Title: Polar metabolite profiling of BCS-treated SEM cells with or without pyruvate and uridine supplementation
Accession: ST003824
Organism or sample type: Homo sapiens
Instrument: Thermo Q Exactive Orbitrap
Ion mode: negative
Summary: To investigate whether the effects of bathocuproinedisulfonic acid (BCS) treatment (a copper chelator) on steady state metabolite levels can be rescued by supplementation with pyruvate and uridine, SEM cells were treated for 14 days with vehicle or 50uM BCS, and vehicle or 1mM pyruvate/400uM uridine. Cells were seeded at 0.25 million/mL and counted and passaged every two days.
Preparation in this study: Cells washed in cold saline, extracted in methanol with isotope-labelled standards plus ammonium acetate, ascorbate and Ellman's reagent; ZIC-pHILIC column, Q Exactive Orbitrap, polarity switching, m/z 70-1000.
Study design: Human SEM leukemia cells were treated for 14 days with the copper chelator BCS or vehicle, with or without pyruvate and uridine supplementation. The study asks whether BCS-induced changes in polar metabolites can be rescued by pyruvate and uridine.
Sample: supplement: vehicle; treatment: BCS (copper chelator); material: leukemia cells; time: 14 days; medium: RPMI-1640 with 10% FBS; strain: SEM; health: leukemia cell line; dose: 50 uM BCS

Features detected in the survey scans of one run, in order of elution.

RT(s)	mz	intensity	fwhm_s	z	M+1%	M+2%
698	351.057	6.0e4	3	-	-	-
698	146.046	5.7e4	28	-	-	-
700	198.986	2.2e5	87	-	-	-
700	643.119	1.8e5	12	1	27	19
700	197.913	1.3e5	23	-	-	-
700	219.968	1.3e5	17	-	-	-
700	744.086	8.9e4	11	-	-	-
700	259.022	8.0e4	9	-	-	-
700	198.064	7.3e4	20	-	-	-
700	125.061	5.7e4	6	-	-	-
701	151.994	2.5e5	75	-	-	-
701	279.035	6.8e4	11	-	-	-
701	338.066	6.1e4	6	-	-	-
701	646.122	5.8e4	12	-	-	-
701	81.046	5.5e4	46	-	-	-
703	313.004	1.3e6	14	1	7	4
703	312.008	3.2e5	14	-	-	-
703	393.048	2.1e5	13	1	14	-
703	175.016	8.4e4	9	-	-	-
703	154.003	8.1e4	6	-	-	-
704	390.981	7.9e5	25	1	14	-
705	267.035	3.3e5	13	1	10	-
705	100.988	1.8e5	12	-	-	-
705	389.985	1.8e5	25	-	-	-
705	235.027	7.3e4	8	-	-	-
705	426.056	6.8e4	6	-	-	-
706	427.053	2.3e5	8	1	21	-
706	409.099	1.3e5	12	1	23	-
706	441.050	1.1e5	9	1	26	-
706	468.958	1.1e5	12	1	34	-
706	179.020	6.5e4	9	-	-	-
706	169.123	5.5e4	17	-	-	-
708	277.017	9.5e4	11	-	-	-
708	432.985	8.3e4	9	-	-	-
708	306.015	7.4e4	9	-	-	-
708	143.035	7.3e4	46	-	-	-
708	211.034	6.5e4	11	-	-	-
709	321.008	2.3e5	10	-	-	-
709	200.965	3.3e5	11	-	-	-
709	307.011	3.2e5	8	1	9	-
709	298.917	1.6e5	6	-	-	-
709	198.954	7.2e4	41	-	-	-
709	78.959	6.7e4	21	-	-	-
709	259.007	5.4e4	8	-	-	-
711	288.949	1.3e6	11	-	-	-
711	210.972	7.6e5	12	-	-	-
711	220.939	7.6e5	8	-	-	-
711	265.020	4.8e5	19	-	-	-
711	287.953	3.8e5	9	-	-	-
711	366.927	2.7e5	11	1	18	9
711	110.970	2.6e5	12	-	-	-
711	611.147	2.6e5	14	1	32	11
711	148.955	2.0e5	9	-	-	-
711	209.976	1.9e5	12	-	-	-
711	290.947	1.6e5	9	1	14	16
711	273.006	1.5e5	10	-	-	-
711	92.022	1.2e5	78	-	-	-
711	128.968	9.7e4	11	-	-	-
711	312.943	9.3e4	7	-	-	-
711	269.942	8.3e4	10	-	-	-
711	614.151	7.2e4	14	-	-	-
711	201.040	6.9e4	11	-	-	-
711	132.995	5.7e4	11	-	-	-
712	289.949	1.3e5	11	-	-	-
712	588.076	3.0e5	10	1	25	6
712	270.939	2.8e5	12	-	-	-
712	348.917	1.0e5	10	-	-	-
712	365.931	6.5e4	11	-	-	-
712	202.941	6.3e4	11	-	-	-
712	278.998	6.3e4	26	-	-	-
712	112.999	5.9e4	48	-	-	-
713	246.062	1.2e5	9	-	-	-
714	276.072	7.5e4	8	-	-	-
714	309.964	5.5e4	10	-	-	-
714	215.056	5.4e4	20	-	-	-
715	452.082	1.1e5	10	-	-	-
715	281.015	1.7e5	18	-	-	-
715	175.032	1.0e5	8	-	-	-
715	175.018	7.9e4	8	-	-	-
715	299.044	6.2e4	16	-	-	-
715	228.051	5.8e4	9	-	-	-
717	116.983	1.2e5	37	-	-	-
717	153.990	9.3e4	12	-	-	-
717	617.155	8.5e4	12	1	31	14
717	208.938	6.4e4	9	-	-	-
717	170.009	6.0e4	48	-	-	-
718	106.996	7.3e5	73	-	-	-
718	197.977	3.5e5	12	-	-	-
718	87.009	3.2e5	11	-	-	-
718	204.999	1.8e5	17	-	-	-
718	118.942	1.3e5	15	-	-	-
718	175.017	8.2e4	15	-	-	-
720	409.043	9.5e5	12	1	14	4
720	138.971	2.6e5	9	-	-	-
720	408.046	2.4e5	12	-	-	-
720	261.073	9.4e4	11	-	-	-
720	145.123	6.0e4	45	-	-	-
721	391.032	4.7e5	13	-	-	-
721	390.036	1.2e5	13	-	-	-
721	492.931	8.5e4	9	-	-	-
